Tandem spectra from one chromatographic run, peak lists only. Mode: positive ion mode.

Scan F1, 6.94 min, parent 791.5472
{"ms2": [[359.293, 59], [415.251, 333], [416.252, 66], [433.260, 438], [434.266, 155], [451.272, 999], [452.275, 291], [791.552, 614]]}

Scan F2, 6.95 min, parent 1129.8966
{"ms2": [[341.283, 67], [359.294, 999], [360.297, 218], [361.301, 45], [735.592, 61], [753.601, 107], [754.608, 55]]}

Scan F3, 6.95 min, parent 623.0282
{"ms2": [[289.944, 51], [331.953, 43], [351.960, 44], [393.969, 108], [395.958, 34], [413.974, 40], [415.974, 74], [455.985, 59], [457.979, 37], [475.992, 95], [477.988, 233], [540.006, 698], [541.004, 66], [558.016, 231], [623.032, 999]]}

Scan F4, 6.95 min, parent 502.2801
{"ms2": [[397.240, 264], [398.245, 85], [415.251, 660], [416.253, 171], [433.261, 860], [434.264, 196], [451.273, 999], [452.277, 359], [453.272, 52], [469.281, 69]]}

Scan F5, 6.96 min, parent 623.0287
{"ms2": [[269.936, 47], [289.945, 61], [331.954, 80], [351.961, 44], [373.964, 40], [393.970, 109], [413.980, 77], [415.975, 73], [455.984, 178], [457.979, 68], [475.995, 141], [477.990, 365], [540.004, 970], [541.006, 113], [558.016, 263], [623.032, 999]]}

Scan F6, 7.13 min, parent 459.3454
{"ms2": [[107.083, 69], [137.096, 72], [165.090, 999], [166.094, 166], [189.088, 59], [194.937, 65], [340.226, 57], [360.240, 50], [457.364, 59]]}

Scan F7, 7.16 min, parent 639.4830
{"ms2": [[321.212, 105], [339.220, 745], [340.222, 176], [357.231, 999], [358.237, 136], [359.239, 82], [375.240, 591], [376.243, 70], [639.484, 177]]}

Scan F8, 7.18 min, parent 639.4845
{"ms2": [[321.210, 165], [323.271, 43], [339.219, 516], [340.229, 132], [357.231, 999], [358.234, 334], [361.224, 44], [375.241, 643], [376.240, 110], [639.482, 368]]}

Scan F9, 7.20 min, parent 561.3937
{"ms2": [[80.947, 29], [339.211, 28], [357.229, 62], [515.304, 37], [561.399, 999]]}

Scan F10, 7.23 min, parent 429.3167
{"ms2": [[90.974, 78], [339.217, 180], [357.233, 106], [358.236, 65], [429.317, 999]]}

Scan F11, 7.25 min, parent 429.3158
{"ms2": [[90.975, 66], [165.089, 106], [188.121, 69], [190.136, 47], [321.214, 62], [429.320, 999]]}

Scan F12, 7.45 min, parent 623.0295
{"ms2": [[287.946, 47], [289.941, 64], [290.924, 56], [331.954, 71], [349.963, 38], [351.958, 75], [393.971, 161], [413.975, 103], [415.972, 113], [455.986, 184], [457.980, 44], [475.995, 173], [477.990, 295], [478.976, 49], [540.005, 767], [541.004, 95], [558.016, 200], [623.033, 999]]}

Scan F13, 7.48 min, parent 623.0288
{"ms2": [[269.935, 55], [289.943, 68], [331.953, 65], [333.955, 43], [351.958, 61], [353.954, 51], [393.967, 137], [413.977, 77], [415.975, 80], [455.988, 151], [457.983, 45], [475.999, 115], [477.991, 341], [478.987, 52], [540.006, 966], [541.009, 85], [558.014, 238], [623.032, 999]]}

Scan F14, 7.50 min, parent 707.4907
{"ms2": [[265.480, 46], [386.835, 42], [596.751, 38], [707.493, 999]]}

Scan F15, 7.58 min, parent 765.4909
{"ms2": [[121.028, 54], [357.274, 103], [512.785, 67], [765.494, 999]]}

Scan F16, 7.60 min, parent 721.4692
{"ms2": [[310.928, 42], [721.474, 999]]}

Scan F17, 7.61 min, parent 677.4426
{"ms2": [[230.960, 45], [677.445, 999]]}

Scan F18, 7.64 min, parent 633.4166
{"ms2": [[90.978, 33], [207.138, 32], [633.417, 999]]}

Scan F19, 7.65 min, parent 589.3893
{"ms2": [[197.079, 44], [200.947, 61], [381.041, 44], [439.025, 51], [531.388, 40], [589.393, 999]]}

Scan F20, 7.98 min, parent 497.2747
{"ms2": [[89.058, 526], [441.219, 458], [457.296, 519], [497.280, 999]]}

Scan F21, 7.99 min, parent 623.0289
{"ms2": [[125.990, 45], [290.927, 35], [331.953, 42], [351.956, 69], [373.966, 44], [391.973, 36], [393.967, 185], [413.977, 84], [415.977, 103], [455.985, 146], [457.985, 79], [475.994, 159], [477.987, 235], [540.004, 813], [541.004, 66], [558.015, 211], [623.032, 999]]}

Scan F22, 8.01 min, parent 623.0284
{"ms2": [[125.991, 49], [331.952, 64], [351.960, 48], [373.960, 39], [393.972, 175], [413.975, 104], [415.976, 91], [455.990, 129], [475.991, 203], [477.991, 265], [478.995, 66], [540.004, 863], [541.014, 67], [558.017, 226], [559.015, 48], [623.030, 999]]}

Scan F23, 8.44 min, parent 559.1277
{"ms2": [[149.044, 15], [223.062, 69], [224.063, 60], [225.044, 25], [227.039, 24], [267.997, 20], [281.044, 28], [285.007, 45], [287.008, 32], [299.063, 30], [301.054, 47], [301.215, 25], [355.067, 54], [356.069, 20], [357.067, 72], [359.063, 36], [497.373, 19], [559.129, 999]]}

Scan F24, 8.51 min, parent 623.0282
{"ms2": [[287.951, 35], [331.956, 69], [351.960, 45], [353.955, 43], [393.969, 127], [413.979, 71], [415.969, 102], [455.986, 127], [475.988, 97], [477.988, 307], [478.987, 41], [540.006, 767], [541.011, 125], [558.016, 214], [623.033, 999]]}

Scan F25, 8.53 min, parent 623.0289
{"ms2": [[331.953, 39], [333.948, 39], [351.960, 65], [354.941, 36], [393.972, 166], [413.980, 85], [415.976, 122], [455.986, 84], [457.983, 38], [475.995, 124], [477.985, 258], [478.985, 36], [540.005, 739], [541.006, 96], [558.016, 229], [559.019, 35], [623.032, 999]]}

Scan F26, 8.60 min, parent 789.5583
{"ms2": [[301.122, 36], [313.160, 39], [787.550, 810], [789.565, 999]]}

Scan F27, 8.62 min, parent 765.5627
{"ms2": [[245.153, 46], [309.254, 67], [337.255, 67], [339.267, 104], [355.263, 501], [356.265, 83], [357.278, 999], [358.281, 274], [373.273, 161], [374.273, 47], [729.552, 102], [730.556, 104], [763.558, 46]]}

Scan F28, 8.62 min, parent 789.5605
{"ms2": [[461.870, 36], [787.550, 750], [789.564, 999]]}

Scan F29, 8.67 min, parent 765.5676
{"ms2": [[195.139, 60], [221.151, 73], [304.911, 54], [309.255, 112], [337.251, 97], [355.263, 474], [356.267, 130], [357.278, 999], [358.279, 254], [359.286, 62], [373.273, 158], [713.553, 54], [729.551, 144], [730.540, 81], [731.559, 61], [763.562, 89]]}

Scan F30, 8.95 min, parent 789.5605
{"ms2": [[140.064, 36], [263.123, 34], [789.563, 999]]}

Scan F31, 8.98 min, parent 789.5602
{"ms2": [[357.276, 24], [358.282, 28], [415.274, 15], [464.699, 6], [714.551, 6], [789.566, 999]]}

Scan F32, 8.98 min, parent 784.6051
{"ms2": [[117.090, 56], [357.277, 999], [358.283, 244], [397.271, 82], [713.548, 80]]}

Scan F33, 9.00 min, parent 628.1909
{"ms2": [[73.046, 123], [149.044, 221], [167.052, 97], [223.063, 597], [224.060, 104], [225.042, 197], [267.000, 170], [281.048, 179], [285.009, 419], [286.016, 175], [299.061, 325], [355.069, 999], [356.070, 502], [357.067, 255], [359.032, 189], [360.033, 112], [371.098, 257], [372.102, 100]]}

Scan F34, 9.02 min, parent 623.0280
{"ms2": [[223.063, 44], [267.941, 43], [299.060, 45], [331.949, 41], [351.960, 54], [354.942, 52], [355.068, 102], [371.101, 43], [393.967, 84], [413.977, 58], [415.974, 64], [455.986, 97], [475.991, 93], [477.988, 266], [540.006, 788], [541.012, 58], [558.013, 196], [623.032, 999]]}

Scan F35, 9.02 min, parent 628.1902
{"ms2": [[73.045, 106], [223.063, 295], [224.064, 143], [225.043, 135], [266.998, 76], [281.050, 103], [285.009, 194], [299.062, 382], [300.066, 110], [341.022, 67], [355.069, 999], [356.070, 188], [357.069, 250], [359.031, 205], [360.022, 69], [371.102, 208], [372.102, 84], [429.089, 80]]}

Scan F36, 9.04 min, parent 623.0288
{"ms2": [[290.933, 50], [331.951, 48], [351.962, 72], [353.960, 50], [355.067, 53], [373.961, 47], [393.967, 132], [395.967, 55], [413.976, 80], [415.972, 103], [455.985, 182], [457.984, 70], [475.993, 174], [477.988, 392], [540.006, 828], [541.012, 72], [558.015, 310], [623.031, 999]]}

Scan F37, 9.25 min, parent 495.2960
{"ms2": [[80.947, 59], [158.152, 58], [184.886, 67], [307.109, 53], [495.300, 999]]}

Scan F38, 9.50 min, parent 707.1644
{"ms2": [[184.889, 20], [223.061, 34], [224.062, 26], [283.056, 20], [287.005, 22], [301.068, 29], [342.016, 20], [342.766, 20], [355.070, 43], [356.075, 26], [357.068, 65], [358.067, 24], [360.026, 36], [361.019, 38], [373.089, 41], [374.099, 31], [431.083, 20], [707.169, 999]]}

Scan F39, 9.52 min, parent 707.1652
{"ms2": [[80.947, 14], [207.033, 15], [223.065, 36], [225.060, 19], [283.045, 12], [299.055, 23], [301.059, 21], [355.073, 30], [356.069, 41], [357.064, 49], [358.063, 20], [360.027, 14], [361.030, 36], [371.100, 23], [373.099, 40], [431.081, 23], [432.087, 12], [707.168, 999]]}

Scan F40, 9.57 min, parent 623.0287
{"ms2": [[289.941, 32], [331.952, 53], [351.964, 43], [353.957, 35], [393.971, 116], [413.976, 93], [415.972, 103], [455.987, 115], [457.978, 35], [475.994, 139], [477.988, 266], [478.983, 34], [540.006, 719], [541.011, 91], [558.017, 195], [623.032, 999]]}

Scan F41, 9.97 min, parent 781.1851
{"ms2": [[223.061, 105], [224.064, 42], [282.051, 35], [299.061, 92], [300.062, 47], [301.059, 37], [355.069, 234], [356.069, 188], [357.069, 104], [359.026, 43], [360.023, 45], [361.026, 39], [372.101, 77], [373.102, 72], [429.090, 38], [430.091, 53], [431.086, 48], [781.188, 999]]}

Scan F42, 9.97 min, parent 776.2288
{"ms2": [[223.062, 327], [281.050, 174], [285.007, 114], [297.088, 142], [299.060, 403], [301.060, 114], [341.016, 160], [355.069, 999], [356.072, 457], [357.070, 203], [359.031, 409], [360.031, 117], [371.101, 622], [372.100, 152], [373.098, 133], [429.088, 402], [445.116, 116], [503.107, 109]]}

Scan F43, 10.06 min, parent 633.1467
{"ms2": [[64.978, 135], [73.045, 90], [80.946, 293], [82.944, 176], [90.975, 152], [123.039, 114], [209.081, 103], [223.065, 109], [225.040, 137], [247.160, 83], [251.120, 88], [267.121, 100], [284.814, 136], [295.151, 96], [357.075, 96], [631.311, 115], [631.523, 236], [633.151, 999]]}

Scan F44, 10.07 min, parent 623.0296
{"ms2": [[289.947, 43], [329.957, 37], [331.953, 42], [351.957, 58], [353.952, 36], [393.971, 78], [413.975, 60], [415.974, 66], [455.987, 76], [457.980, 37], [475.993, 55], [477.988, 245], [478.990, 37], [540.008, 686], [541.005, 80], [558.016, 248], [623.032, 999]]}

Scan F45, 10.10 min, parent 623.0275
{"ms2": [[289.942, 52], [329.957, 49], [331.957, 77], [351.963, 58], [354.937, 38], [391.972, 45], [393.971, 205], [395.964, 45], [413.974, 87], [415.970, 106], [455.988, 63], [475.992, 133], [477.988, 292], [540.007, 717], [541.004, 83], [558.016, 194], [559.017, 38], [623.032, 999]]}

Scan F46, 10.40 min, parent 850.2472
{"ms2": [[223.064, 217], [281.051, 130], [297.079, 164], [299.062, 262], [355.069, 999], [356.069, 345], [357.066, 245], [359.028, 204], [371.099, 947], [372.102, 300], [373.095, 250], [429.089, 396], [430.089, 163], [431.083, 98], [445.120, 291], [446.117, 115], [447.118, 99], [503.105, 105]]}

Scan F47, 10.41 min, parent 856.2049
{"ms2": [[223.063, 170], [281.054, 128], [299.065, 230], [355.070, 800], [356.069, 479], [357.069, 495], [358.068, 316], [361.024, 162], [371.098, 309], [372.101, 294], [373.099, 424], [374.093, 123], [429.090, 140], [430.084, 183], [431.086, 227], [445.117, 177], [447.118, 140], [856.204, 999]]}

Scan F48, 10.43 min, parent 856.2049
{"ms2": [[224.066, 110], [299.061, 199], [355.067, 676], [356.069, 542], [357.067, 557], [358.067, 234], [360.030, 108], [361.027, 117], [371.099, 280], [372.102, 279], [373.099, 403], [374.094, 132], [429.089, 122], [430.097, 146], [431.087, 207], [446.120, 137], [447.119, 144], [856.209, 999]]}

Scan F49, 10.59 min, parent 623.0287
{"ms2": [[289.941, 80], [393.967, 139], [413.977, 140], [415.971, 47], [455.989, 143], [456.992, 54], [475.992, 131], [477.989, 305], [540.006, 909], [541.011, 86], [558.015, 310], [559.018, 67], [621.361, 58], [623.031, 999]]}

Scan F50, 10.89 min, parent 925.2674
{"ms2": [[223.066, 124], [281.053, 174], [297.079, 123], [299.061, 268], [355.070, 999], [356.069, 378], [357.068, 227], [359.033, 135], [360.025, 111], [371.099, 835], [372.100, 304], [373.097, 201], [429.090, 482], [430.090, 271], [431.087, 182], [432.087, 69], [445.121, 317], [447.125, 72]]}

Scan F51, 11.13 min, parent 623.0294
{"ms2": [[90.974, 240], [123.041, 145], [216.918, 225], [226.951, 339], [240.975, 137], [345.931, 145], [349.965, 225], [371.112, 137], [373.958, 154], [398.968, 132], [415.977, 196], [416.963, 156], [455.987, 252], [475.991, 242], [477.990, 244], [540.006, 965], [558.017, 334], [623.032, 999]]}

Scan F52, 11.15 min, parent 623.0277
{"ms2": [[80.945, 149], [107.964, 119], [117.958, 128], [123.043, 112], [137.059, 141], [152.042, 148], [237.106, 159], [290.927, 130], [293.132, 101], [295.153, 103], [393.971, 181], [415.976, 104], [477.988, 314], [540.005, 756], [541.004, 180], [558.016, 345], [621.305, 136], [623.029, 999]]}

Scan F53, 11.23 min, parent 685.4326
{"ms2": [[685.436, 999]]}

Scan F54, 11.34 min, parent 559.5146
{"ms2": [[90.976, 161], [158.962, 100], [181.078, 62], [195.095, 75], [197.080, 86], [216.922, 146], [226.950, 170], [255.117, 80], [329.155, 55], [557.349, 67], [557.418, 64], [559.518, 999]]}

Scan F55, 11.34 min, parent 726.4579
{"ms2": [[685.436, 999], [686.439, 420], [687.441, 128]]}

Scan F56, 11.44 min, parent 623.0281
{"ms2": [[80.946, 119], [90.976, 253], [123.042, 126], [156.995, 137], [158.964, 314], [184.984, 139], [216.921, 243], [226.952, 388], [289.940, 110], [355.108, 110], [393.972, 305], [413.976, 177], [415.974, 151], [477.990, 200], [540.005, 994], [558.013, 276], [621.437, 110], [623.030, 999]]}

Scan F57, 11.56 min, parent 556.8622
{"ms2": [[90.974, 283], [123.041, 201], [146.998, 235], [158.962, 338], [179.068, 198], [193.086, 269], [211.060, 211], [216.923, 989], [218.920, 317], [226.949, 999], [246.927, 198], [252.964, 205], [271.124, 198], [295.150, 239], [326.045, 211], [355.063, 249], [425.218, 198], [555.299, 194]]}

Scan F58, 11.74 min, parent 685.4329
{"ms2": [[64.975, 26], [80.947, 37], [99.084, 23], [156.985, 25], [158.961, 25], [184.880, 24], [217.046, 23], [226.949, 66], [253.104, 30], [271.109, 26], [348.855, 22], [351.061, 22], [378.983, 23], [418.990, 28], [481.241, 22], [683.409, 27], [685.436, 999]]}

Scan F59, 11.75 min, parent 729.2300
{"ms2": [[159.038, 62], [218.917, 77], [226.949, 131], [295.140, 46], [354.899, 46], [362.923, 71], [454.061, 55], [522.893, 54], [669.632, 50], [685.355, 53], [685.437, 999], [686.440, 628], [687.445, 247], [688.449, 50], [704.442, 45], [726.472, 62], [727.399, 46]]}

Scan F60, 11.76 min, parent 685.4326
{"ms2": [[90.976, 25], [123.044, 25], [158.965, 35], [189.048, 18], [216.918, 26], [226.951, 69], [237.107, 22], [251.125, 26], [352.182, 25], [683.323, 20], [683.635, 19], [685.434, 999]]}

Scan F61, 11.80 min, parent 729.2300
{"ms2": [[216.920, 70], [226.951, 312], [329.160, 42], [352.894, 79], [362.923, 54], [390.906, 42], [596.997, 45], [663.003, 40], [685.434, 999], [686.444, 619], [687.447, 72], [725.462, 45], [726.378, 47], [726.615, 45], [727.359, 60]]}

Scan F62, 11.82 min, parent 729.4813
{"ms2": [[158.962, 45], [216.922, 53], [226.950, 155], [233.194, 55], [330.987, 57], [351.176, 58], [397.051, 53], [430.919, 47], [441.178, 43], [685.435, 999], [686.441, 462], [687.440, 193], [688.446, 46], [706.143, 53], [726.013, 44], [726.323, 42], [727.020, 50], [727.615, 136]]}

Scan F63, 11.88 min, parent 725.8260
{"ms2": [[148.985, 68], [200.951, 49], [226.950, 185], [352.898, 56], [383.163, 49], [411.247, 94], [420.881, 93], [591.017, 60], [685.435, 999], [686.447, 429], [687.446, 172], [723.147, 71], [723.361, 52], [723.445, 53], [725.830, 52]]}

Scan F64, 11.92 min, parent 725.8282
{"ms2": [[162.999, 93], [216.920, 77], [218.916, 58], [226.951, 171], [279.117, 63], [354.889, 68], [362.929, 149], [363.175, 55], [420.890, 56], [453.915, 59], [685.435, 999], [686.438, 404], [687.438, 146], [723.443, 56], [725.836, 108]]}

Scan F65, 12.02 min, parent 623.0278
{"ms2": [[80.947, 159], [83.046, 114], [90.977, 214], [158.964, 214], [216.921, 550], [226.953, 265], [277.127, 123], [331.952, 192], [349.212, 110], [353.059, 121], [368.196, 133], [393.965, 114], [455.989, 140], [540.005, 885], [540.997, 140], [558.019, 214], [621.440, 121], [623.030, 999]]}

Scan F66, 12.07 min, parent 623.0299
{"ms2": [[90.976, 129], [135.000, 102], [158.963, 266], [191.031, 79], [216.922, 265], [226.949, 259], [251.125, 102], [289.938, 76], [331.960, 79], [419.162, 78], [450.345, 78], [455.988, 208], [475.995, 173], [477.994, 340], [478.991, 147], [540.003, 992], [558.008, 186], [623.031, 999]]}

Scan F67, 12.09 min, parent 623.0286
{"ms2": [[90.975, 156], [158.963, 359], [200.949, 213], [216.922, 531], [218.923, 151], [226.951, 481], [290.009, 103], [331.952, 110], [352.897, 122], [393.966, 134], [455.995, 217], [477.991, 360], [540.008, 999], [541.006, 105], [542.010, 100], [558.016, 127], [621.413, 109], [623.034, 962]]}

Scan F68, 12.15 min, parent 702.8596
{"ms2": [[90.975, 44], [158.963, 136], [226.951, 999], [294.939, 57], [362.927, 233], [430.911, 93]]}

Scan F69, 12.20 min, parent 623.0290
{"ms2": [[311.947, 52], [329.962, 39], [331.953, 103], [336.947, 42], [393.967, 105], [395.970, 40], [413.978, 103], [415.969, 90], [455.989, 121], [457.983, 41], [475.994, 184], [477.991, 398], [478.986, 56], [540.004, 836], [541.006, 67], [558.020, 301], [602.027, 44], [623.031, 999]]}

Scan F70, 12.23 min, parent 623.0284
{"ms2": [[289.941, 37], [291.937, 38], [331.952, 90], [351.957, 39], [393.967, 108], [413.976, 66], [415.974, 154], [455.988, 123], [457.979, 58], [475.989, 146], [477.989, 232], [540.007, 703], [541.011, 82], [558.016, 264], [623.033, 999]]}

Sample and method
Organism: Homo sapiens
Mass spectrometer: maXis
Preparation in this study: Fecal extracts analysed by C18 reversed-phase UHPLC coupled to a high-resolution Q-Exactive mass spectrometer.
Material: feces
Clinical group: ulcerative colitis
Data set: IBD Severity Part 2 Human Samples
